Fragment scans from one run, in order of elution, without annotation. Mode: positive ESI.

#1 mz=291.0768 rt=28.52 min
idx         mass/charge norm. int.
===================================
1           111.1419    4
2           137.1592    11
3           149.1733    8
4           151.1189    15
5           163.1765    7
6           165.1128    14
7           175.2131    7
8           189.2282    11
9           191.1475    6
10          193.1936    9
11          203.2056    7
12          205.2417    5
13          207.1577    21
14          218.2591    4
15          231.2522    7
16          233.2111    6
17          245.1732    6
18          247.2348    7
19          249.2486    7
20          263.2072    11
21          273.2592    100
22          274.1657    23

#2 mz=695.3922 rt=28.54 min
idx         mass/charge norm. int.
===================================
1           537.4056    3
2           593.5006    9
3           594.5487    35
4           595.5605    22
5           596.6475    8
6           597.5492    8
7           636.5952    4
8           637.4871    100
9           638.5036    4
10          639.5620    12
11          676.9388    7
12          677.6331    9
13          678.6572    4

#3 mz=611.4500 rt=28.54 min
idx         mass/charge norm. int.
===================================
1           133.0853    5
2           149.0443    14
3           167.0551    7
4           199.1321    13
5           213.1475    14
6           221.0833    18
7           222.0841    10
8           239.0939    14
9           240.0947    8
10          281.0500    7
11          282.0509    6
12          285.0084    15
13          286.0086    12
14          299.0608    16
15          300.0613    14
16          309.2777    32
17          355.0687    66
18          356.0690    100
19          401.9825    7
20          415.0348    5
21          416.0357    12
22          419.9930    7

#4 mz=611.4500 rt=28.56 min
idx         mass/charge norm. int.
===================================
1           355.1291    26
2           356.1296    34
3           357.1995    5
4           586.9213    8
5           593.6457    7
6           594.5529    100
7           595.4728    6

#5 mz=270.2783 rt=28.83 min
idx         mass/charge norm. int.
===================================
1           143.0448    4
2           158.1996    5
3           164.1528    4
4           168.2029    3
5           186.2357    6
6           196.0939    4
7           206.2076    3
8           211.2328    9
9           214.1227    4
10          226.2563    4
11          228.2549    8
12          229.0296    5
13          234.2717    21
14          252.2918    70
15          253.3062    100
16          254.0852    4

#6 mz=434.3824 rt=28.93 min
idx         mass/charge norm. int.
===================================
1           149.0453    4
2           320.9938    4
3           322.9352    6
4           378.3123    7
5           392.3579    3
6           398.4254    5
7           399.4159    4
8           416.3700    46
9           417.4335    100

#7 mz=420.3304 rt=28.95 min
idx         mass/charge norm. int.
===================================
1           229.1819    6
2           285.2209    40
3           347.2310    10
4           401.6696    4
5           403.3323    100

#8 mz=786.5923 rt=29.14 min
idx         mass/charge norm. int.
===================================
1           133.0856    10
2           184.0728    39
3           311.2938    100

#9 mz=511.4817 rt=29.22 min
idx         mass/charge norm. int.
===================================
1           255.1415    12
2           257.2641    8
3           311.2816    8
4           365.3172    12
5           381.2166    8
6           385.2672    14
7           411.4603    7
8           426.3745    7
9           427.4439    23
10          438.4698    11
11          450.3980    14
12          451.4076    35
13          452.1657    12
14          453.4048    37
15          454.3339    7
16          455.4276    20
17          466.9604    13
18          475.3848    23
19          479.4323    15
20          493.3763    100
21          494.4243    50
22          503.0863    18

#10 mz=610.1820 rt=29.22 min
idx         mass/charge norm. int.
===================================
1           149.0444    16
2           167.0550    6
3           221.0834    24
4           239.0941    17
5           281.0500    11
6           285.0086    29
7           299.0607    23
8           344.9753    5
9           355.0688    100
10          400.9833    9
11          415.0351    10
12          418.9944    9

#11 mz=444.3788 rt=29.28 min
idx         mass/charge norm. int.
===================================
1           109.1257    5
2           188.1400    7
3           205.0002    4
4           206.1247    7
5           223.0951    14
6           224.1411    16
7           300.3386    25
8           311.3078    5
9           318.2334    13
10          325.3326    8
11          345.2515    6
12          354.3940    8
13          359.2390    5
14          381.3767    4
15          384.3561    20
16          385.1771    6
17          386.4073    28
18          387.2996    11
19          388.2661    59
20          409.3553    7
21          426.4019    100
22          427.3455    44

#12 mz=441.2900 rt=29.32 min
idx         mass/charge norm. int.
===================================
1           385.2281    100
2           441.2908    41

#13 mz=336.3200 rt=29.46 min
idx         mass/charge norm. int.
===================================
1           111.1077    28
2           138.0545    13
3           152.1667    21
4           164.1747    13
5           166.1580    31
6           178.1771    23
7           180.1369    29
8           192.1766    29
9           194.2027    19
10          206.2649    17
11          208.2263    18
12          220.2232    21
13          221.2292    13
14          222.1418    16
15          234.2160    16
16          236.2053    26
17          252.2090    12
18          276.2148    16
19          280.3016    9
20          301.2486    36
21          318.3184    100
22          319.2854    79

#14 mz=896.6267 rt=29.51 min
idx         mass/charge norm. int.
===================================
1           199.1268    55
2           227.1601    100
3           459.3454    4
4           487.4244    4
5           503.3849    3
6           531.4015    3
7           878.5702    5
8           879.6807    30

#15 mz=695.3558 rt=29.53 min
idx         mass/charge norm. int.
===================================
1           100.1117    5
2           102.1274    100
3           107.9672    4
4           164.9217    4
5           184.0724    16
6           191.8244    4
7           192.8742    3
8           281.7579    3
9           289.9365    4
10          311.2907    7
11          315.2261    4
12          393.8133    3
13          397.4430    4
14          407.8218    4
15          575.4999    11
16          576.1035    4
17          601.4393    4
18          635.5188    5

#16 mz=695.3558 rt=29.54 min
idx         mass/charge norm. int.
===================================
1           195.0092    17
2           311.3544    19
3           425.3497    28
4           509.4438    21
5           537.5204    23
6           571.6345    33
7           575.5980    25
8           593.4234    28
9           594.5507    38
10          595.5511    27
11          597.6515    80
12          619.7213    16
13          634.4976    16
14          635.6337    55
15          637.5448    32
16          639.5344    40
17          652.5028    15
18          659.5847    26
19          660.5688    40
20          676.7620    42
21          677.6079    100
22          678.5746    30

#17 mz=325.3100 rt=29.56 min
idx         mass/charge norm. int.
===================================
1           95.0855     57
2           97.1010     50
3           99.0804     15
4           107.0854    19
5           109.1010    88
6           111.0803    11
7           111.1167    39
8           121.1010    31
9           123.1165    57
10          125.0960    21
11          125.1323    12
12          135.1167    24
13          137.1322    28
14          139.1114    13
15          149.1318    31
16          151.1478    22
17          163.1476    14
18          165.1633    11
19          191.1787    13
20          289.2886    15
21          307.2975    16
22          325.3056    100

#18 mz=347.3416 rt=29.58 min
idx         mass/charge norm. int.
===================================
1           95.0854     1
2           109.1010    1
3           123.0803    1
4           123.1165    1
5           137.1325    1
6           151.1476    1
7           235.1682    1
8           329.2826    1
9           347.3414    100

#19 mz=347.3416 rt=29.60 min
idx         mass/charge norm. int.
===================================
1           123.1359    14
2           137.1330    5
3           143.1139    5
4           149.1218    6
5           161.0980    5
6           165.1744    9
7           193.2449    14
8           205.2374    6
9           207.1873    7
10          221.2793    7
11          223.2503    5
12          235.2311    10
13          249.3069    8
14          251.3102    5
15          263.2259    13
16          277.3211    10
17          287.2246    4
18          289.2300    9
19          291.2611    17
20          319.3815    5
21          329.3653    100
22          330.2982    8

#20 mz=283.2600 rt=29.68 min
idx         mass/charge norm. int.
===================================
1           143.1606    3
2           163.1396    3
3           171.1878    5
4           177.1492    3
5           199.1965    8
6           213.2528    5
7           223.2325    5
8           227.2101    6
9           247.2525    25
10          248.3100    4
11          265.2611    100
12          266.2368    12

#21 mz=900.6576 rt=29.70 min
idx         mass/charge norm. int.
===================================
1           199.1270    63
2           227.1921    100
3           243.0938    7
4           271.3098    5
5           331.2599    5
6           359.3225    6
7           375.2825    3
8           715.8651    19
9           780.7556    4
10          864.7772    3
11          882.6030    10
12          883.7777    21

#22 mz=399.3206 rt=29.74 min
idx         mass/charge norm. int.
===================================
1           183.1434    8
2           199.0930    5
3           255.1512    8
4           299.1999    29
5           343.3110    10
6           363.4112    3
7           371.2202    4
8           381.3723    100
9           382.3059    12

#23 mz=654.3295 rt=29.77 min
idx         mass/charge norm. int.
===================================
1           297.3112    9
2           397.8748    3
3           506.5982    3
4           566.5095    4
5           582.6744    9
6           594.4891    4
7           595.6807    3
8           596.5869    53
9           597.5883    7
10          598.3828    16
11          608.5703    4
12          610.5124    5
13          619.6034    4
14          622.5573    4
15          636.4779    38
16          637.4728    100
17          638.3317    3
18          645.3207    5

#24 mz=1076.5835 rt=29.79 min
idx         mass/charge norm. int.
===================================
1           325.2101    6
2           327.2474    5
3           341.2165    11
4           475.2899    4
5           569.4700    5
6           609.4393    7
7           625.5599    18
8           741.5686    13
9           755.5129    11
10          759.5739    32
11          775.4777    10
12          797.6573    3
13          815.6328    3
14          853.6589    3
15          909.5969    25
16          947.6404    6
17          985.6550    5
18          1003.6710   8
19          1041.7227   26
20          1059.6719   100

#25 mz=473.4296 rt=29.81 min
idx         mass/charge norm. int.
===================================
1           225.2386    13
2           228.2325    5
3           237.2740    9
4           244.1938    7
5           267.1931    7
6           347.3407    6
7           356.7967    6
8           363.3992    6
9           389.1306    5
10          399.2536    5
11          401.3108    5
12          413.3133    21
13          415.2241    18
14          416.4499    9
15          417.2817    64
16          418.3214    7
17          427.3218    9
18          431.4505    10
19          437.3126    9
20          445.5354    8
21          455.3863    100
22          456.3336    45

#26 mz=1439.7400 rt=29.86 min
idx         mass/charge norm. int.
===================================
1           325.2441    4
2           569.3575    5
3           570.4642    5
4           610.3802    6
5           853.7958    12
6           854.6031    5
7           893.6743    6
8           894.6267    6
9           1137.6761   6
10          1138.8168   19
11          1178.7631   18
12          1310.7838   8
13          1421.7783   5
14          1422.9280   100

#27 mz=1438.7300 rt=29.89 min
idx         mass/charge norm. int.
===================================
1           325.2415    4
2           569.4249    13
3           609.3903    12
4           703.5715    4
5           853.6722    27
6           893.5553    20
7           1025.8746   4
8           1137.7683   42
9           1177.6875   36
10          1309.9318   9
11          1421.2886   22
12          1421.9766   100

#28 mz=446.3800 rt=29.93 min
idx         mass/charge norm. int.
===================================
1           226.2459    16
2           233.2008    7
3           319.1935    11
4           320.2646    14
5           327.3759    6
6           328.6613    8
7           334.9898    5
8           342.1014    11
9           361.2794    8
10          362.3755    5
11          369.2987    7
12          373.3727    18
13          385.7333    6
14          386.7056    19
15          390.3175    13
16          399.2976    6
17          400.3734    6
18          402.3365    6
19          411.4970    6
20          428.4140    98
21          429.3315    58
22          430.1320    100

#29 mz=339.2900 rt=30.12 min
idx         mass/charge norm. int.
===================================
1           95.0777     4
2           111.0978    7
3           123.1338    5
4           125.1162    4
5           135.0918    5
6           149.1629    4
7           165.2000    3
8           177.1813    6
9           207.1764    4
10          227.2380    6
11          241.2433    8
12          251.3062    3
13          255.3091    4
14          265.3016    5
15          269.2599    5
16          279.2255    8
17          283.3254    14
18          293.2777    5
19          297.3610    6
20          303.3260    38
21          321.3330    100
22          322.2939    10

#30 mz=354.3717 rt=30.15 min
idx         mass/charge norm. int.
===================================
1           103.0562    64
2           175.0842    40
3           294.3423    10
4           295.3320    3
5           336.4169    100
6           337.3136    26

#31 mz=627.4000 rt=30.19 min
idx         mass/charge norm. int.
===================================
1           227.2232    100
2           228.2333    33
3           229.2578    9
4           311.2087    8
5           339.4073    4
6           453.2582    4
7           465.3447    4
8           507.4876    4
9           515.4426    7
10          525.7162    6
11          526.7313    7
12          539.3939    5
13          542.2382    6
14          551.5825    7
15          553.6442    4
16          567.4670    12
17          569.5406    12
18          571.5527    5
19          583.3666    5
20          590.9907    5
21          609.3797    36
22          610.5267    15

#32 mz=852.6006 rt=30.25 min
idx         mass/charge norm. int.
===================================
1           199.1590    62
2           199.8545    6
3           227.1708    100
4           227.7963    10
5           459.3802    4
6           487.4256    5
7           834.7184    7
8           835.7617    35

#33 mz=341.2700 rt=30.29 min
idx         mass/charge norm. int.
===================================
1           95.0856     65
2           97.1003     46
3           203.9206    33
4           209.0762    39
5           219.1314    31
6           283.3171    76
7           285.1808    36
8           323.3107    100
9           324.1576    32

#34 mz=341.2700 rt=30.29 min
idx         mass/charge norm. int.
===================================
1           97.1288     3
2           135.0307    3
3           137.0896    5
4           167.1388    3
5           177.1442    3
6           201.1367    4
7           229.2104    6
8           249.2921    6
9           257.2426    5
10          267.2310    68
11          271.2532    7
12          281.1830    17
13          283.3538    23
14          285.2241    18
15          295.2438    6
16          299.2685    8
17          306.2180    4
18          312.3420    4
19          322.3519    9
20          323.3886    100
21          324.3195    7

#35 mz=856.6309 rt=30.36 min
idx         mass/charge norm. int.
===================================
1           199.1799    64
2           227.1837    100
3           227.9938    4
4           271.1981    4
5           331.2970    3
6           359.3329    5
7           769.7300    6
8           838.6720    4
9           839.7874    16

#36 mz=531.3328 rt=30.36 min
idx         mass/charge norm. int.
===================================
1           309.1602    21
2           361.2682    4
3           377.3020    3
4           401.1860    5
5           418.2906    12
6           419.1967    9
7           419.2953    4
8           441.2532    11
9           443.2331    9
10          446.3589    7
11          457.2515    4
12          475.2592    100

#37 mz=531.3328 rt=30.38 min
idx         mass/charge norm. int.
===================================
1           418.2850    5
2           419.3664    4
3           441.3415    4
4           446.4414    6
5           474.4402    3
6           475.3305    100
7           512.6234    4
8           513.5015    12

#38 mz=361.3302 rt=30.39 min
idx         mass/charge norm. int.
===================================
1           85.1107     5
2           89.0509     12
3           101.0727    18
4           111.1223    4
5           113.1186    3
6           119.0627    43
7           137.0692    100
8           155.1871    4
9           169.2015    4
10          225.2242    15
11          263.2504    4
12          269.2947    13
13          287.2744    17
14          305.1276    35
15          307.1804    4
16          313.3524    66
17          319.1789    5
18          325.3337    10
19          343.3472    23
20          344.2900    4

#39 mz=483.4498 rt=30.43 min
idx         mass/charge norm. int.
===================================
1           139.1698    5
2           227.2423    8
3           255.1534    28
4           297.2077    7
5           325.2369    4
6           339.3357    6
7           351.3430    7
8           391.2192    5
9           393.3320    6
10          399.1281    11
11          409.4392    6
12          410.6961    5
13          423.3436    10
14          425.4290    15
15          427.3919    18
16          438.9993    6
17          447.3990    8
18          448.4857    9
19          451.3846    12
20          465.4009    100
21          466.4234    36
22          474.9030    5

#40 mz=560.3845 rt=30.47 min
idx         mass/charge norm. int.
===================================
1           417.3887    9
2           419.3952    20
3           448.4988    8
4           460.6996    6
5           473.3460    100
6           474.2032    8
7           475.2929    13
8           484.4363    5
9           497.2767    26
10          498.4571    6
11          499.4901    6
12          500.4602    12
13          501.3913    13
14          502.4426    13
15          515.4503    12
16          516.5187    15
17          524.4401    8
18          525.4958    19
19          541.5798    39
20          542.5091    94
21          543.4374    93
22          551.2457    5

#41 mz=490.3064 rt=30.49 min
idx         mass/charge norm. int.
===================================
1           195.2243    3
2           377.2917    5
3           378.2771    8
4           405.3445    4
5           415.4597    3
6           416.3877    7
7           430.2950    5
8           431.4992    6
9           432.5222    7
10          433.7191    3
11          434.3499    13
12          455.2467    14
13          472.3512    100
14          473.3474    30

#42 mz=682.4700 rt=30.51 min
idx         mass/charge norm. int.
===================================
1           138.1580    3
2           153.1635    3
3           210.1837    100
4           210.9011    3
5           270.8584    3
6           663.9143    4
7           664.6664    4
8           670.7896    20
9           671.4111    6

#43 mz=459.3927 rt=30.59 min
idx         mass/charge norm. int.
===================================
1           195.1022    4
2           291.1596    10
3           319.3018    3
4           328.3343    14
5           332.2219    6
6           333.2339    16
7           339.3175    13
8           363.4059    4
9           371.3696    4
10          375.1619    4
11          385.3844    4
12          399.2533    12
13          401.2172    7
14          402.4566    3
15          403.2639    100
16          404.1657    4
17          413.4445    6
18          415.2970    6
19          417.3834    6
20          423.4988    4
21          441.3565    50
22          442.3250    26

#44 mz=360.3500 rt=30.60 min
idx         mass/charge norm. int.
===================================
1           90.0509     3
2           97.0646     5
3           103.9066    4
4           115.0750    16
5           180.0341    3
6           186.8950    4
7           191.1059    31
8           192.1092    7
9           196.8884    3
10          251.0469    9
11          263.0457    36
12          305.0923    100
13          307.1084    11
14          317.2621    3
15          319.1071    9
16          342.2774    13

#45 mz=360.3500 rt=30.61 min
idx         mass/charge norm. int.
===================================
1           85.1094     11
2           97.0560     6
3           115.0062    42
4           151.1902    4
5           191.0610    15
6           192.0396    4
7           263.0386    13
8           304.1313    4
9           305.0830    100
10          307.1272    10
11          319.1560    12
12          342.3328    11
13          343.3539    10

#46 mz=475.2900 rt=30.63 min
idx         mass/charge norm. int.
===================================
1           362.1584    16
2           363.1614    25
3           418.2207    26
4           419.2241    100
5           475.2842    22

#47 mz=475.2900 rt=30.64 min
idx         mass/charge norm. int.
===================================
1           417.3840    15
2           418.3150    89
3           419.3156    100
4           457.5183    6
5           458.4158    24

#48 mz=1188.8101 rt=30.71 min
idx         mass/charge norm. int.
===================================
1           271.2239    24
2           359.2692    29
3           393.3430    4
4           399.3716    4
5           425.4233    5
6           443.4507    5
7           463.3557    5
8           487.4473    4
9           513.4459    7
10          529.4814    7
11          531.4876    8
12          553.5822    4
13          557.5317    5
14          575.3949    7
15          619.6448    5
16          645.5088    8
17          689.6724    7
18          839.5419    6
19          945.9053    11
20          1128.4171   4
21          1170.3795   4
22          1171.9016   100

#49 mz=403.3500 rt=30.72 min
idx         mass/charge norm. int.
===================================
1           112.1523    4
2           149.0592    7
3           168.1671    3
4           253.8305    3
5           290.0093    4
6           293.3117    5
7           296.8069    4
8           347.1380    6
9           385.3356    99
10          403.3474    100

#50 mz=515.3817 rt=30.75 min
idx         mass/charge norm. int.
===================================
1           337.3214    5
2           375.3024    9
3           389.2421    5
4           395.3265    6
5           397.3784    5
6           403.3111    8
7           427.2422    6
8           430.4589    7
9           433.3914    5
10          443.3561    5
11          455.3727    20
12          457.1784    6
13          459.4075    25
14          471.4448    8
15          473.4011    5
16          477.4831    8
17          479.3943    15
18          480.3781    12
19          483.4414    6
20          497.4153    100
21          498.3164    67
22          506.8439    7

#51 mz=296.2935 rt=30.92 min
idx         mass/charge norm. int.
===================================
1           97.1352     100
2           111.1379    99
3           111.9760    7
4           124.1543    11
5           137.9302    16
6           153.1490    13
7           155.1846    7
8           169.2124    9
9           182.0097    11
10          193.2462    7
11          194.2026    10
12          199.2163    39
13          208.2157    5
14          210.2661    8
15          222.2764    4
16          236.2139    40
17          239.2169    52
18          279.2946    45
19          280.0961    6

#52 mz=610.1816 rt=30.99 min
idx         mass/charge norm. int.
===================================
1           149.0445    15
2           167.0550    7
3           221.0837    25
4           239.0942    17
5           281.0503    11
6           285.0088    29
7           299.0609    22
8           306.1803    4
9           307.1878    6
10          344.9751    5
11          355.0690    100
12          400.9837    8
13          415.0354    10
14          418.9942    9
15          525.3860    5
16          526.3600    4

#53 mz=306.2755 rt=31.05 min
idx         mass/charge norm. int.
===================================
1           111.1036    8
2           122.1080    9
3           125.1180    13
4           137.1663    18
5           151.1125    13
6           165.2127    10
7           166.0929    31
8           168.1569    7
9           194.1917    7
10          195.0664    9
11          203.1838    7
12          208.2498    7
13          217.1768    7
14          218.1467    11
15          222.1919    13
16          235.1717    8
17          263.2158    29
18          264.3013    8
19          271.3004    11
20          287.2037    15
21          288.3174    100
22          289.1921    20

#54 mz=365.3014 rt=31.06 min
idx         mass/charge norm. int.
===================================
1           97.1290     7
2           111.0623    10
3           123.0457    15
4           151.1303    5
5           165.1324    5
6           179.2274    5
7           221.1898    5
8           225.1354    5
9           229.1262    4
10          253.0932    9
11          291.1328    8
12          297.1768    100
13          305.3107    8
14          309.2992    5
15          313.2615    7
16          319.3772    8
17          323.3760    5
18          329.3275    14
19          333.3345    79
20          334.3963    4
21          347.3489    94
22          348.3347    5

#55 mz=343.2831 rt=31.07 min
idx         mass/charge norm. int.
===================================
1           75.0515     4
2           93.0723     5
3           100.9850    14
4           111.0579    11
5           119.0671    46
6           125.1312    6
7           139.0862    5
8           153.1132    6
9           167.1766    7
10          181.2003    4
11          231.0981    100
12          243.1124    4
13          269.3133    7
14          283.3546    9
15          287.2881    6
16          325.3595    58
17          326.2508    5

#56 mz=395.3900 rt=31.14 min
idx         mass/charge norm. int.
===================================
1           95.0671     45
2           97.1044     34
3           109.0964    87
4           111.1010    45
5           123.0870    68
6           125.0971    54
7           137.0816    56
8           139.1151    27
9           151.1257    100
10          153.1310    13
11          165.1361    58
12          179.1671    40
13          191.1951    39
14          193.1687    71
15          207.1858    19
16          233.1992    38
17          275.2789    17
18          317.3480    18
19          335.2971    13
20          351.3599    22
21          359.3846    89
22          377.4170    100

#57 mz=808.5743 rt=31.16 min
idx         mass/charge norm. int.
===================================
1           199.1065    68
2           227.1552    100
3           459.3294    5
4           487.3189    5
5           749.5806    10
6           790.8008    5
7           791.6726    39

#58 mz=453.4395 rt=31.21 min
idx         mass/charge norm. int.
===================================
1           191.1255    28
2           227.2482    5
3           233.1716    36
4           267.3201    6
5           309.3175    7
6           318.3135    6
7           323.3252    7
8           327.2758    8
9           331.3221    7
10          335.3142    6
11          369.2841    6
12          379.4580    5
13          380.4033    7
14          390.9296    5
15          394.3960    7
16          397.4477    19
17          409.4077    7
18          411.3007    6
19          421.4933    31
20          425.4911    9
21          435.3984    100
22          436.3693    40

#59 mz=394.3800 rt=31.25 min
idx         mass/charge norm. int.
===================================
1           109.1121    10
2           151.1269    12
3           156.1853    4
4           165.2139    6
5           233.2935    3
6           234.2082    4
7           269.1878    3
8           282.2639    6
9           296.2574    11
10          308.7128    4
11          310.2553    7
12          324.3497    3
13          335.2689    7
14          338.2400    9
15          348.3998    5
16          349.3436    4
17          352.3939    6
18          358.4016    9
19          362.3634    3
20          376.3476    100
21          377.3961    60
22          378.2777    3

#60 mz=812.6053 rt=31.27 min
idx         mass/charge norm. int.
===================================
1           199.1105    62
2           207.9388    9
3           227.1670    100
4           243.2445    3
5           331.3101    5
6           359.2632    3
7           605.5995    7
8           627.7490    7
9           714.6952    5
10          725.5663    7
11          794.5565    4
12          795.6339    10

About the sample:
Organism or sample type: Homo sapiens
Acquired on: LTQ Orbitrap Velos
Time: 24 h
Material: primary human airway epithelial cells
Treatment: icMERS-CoV infection
Method: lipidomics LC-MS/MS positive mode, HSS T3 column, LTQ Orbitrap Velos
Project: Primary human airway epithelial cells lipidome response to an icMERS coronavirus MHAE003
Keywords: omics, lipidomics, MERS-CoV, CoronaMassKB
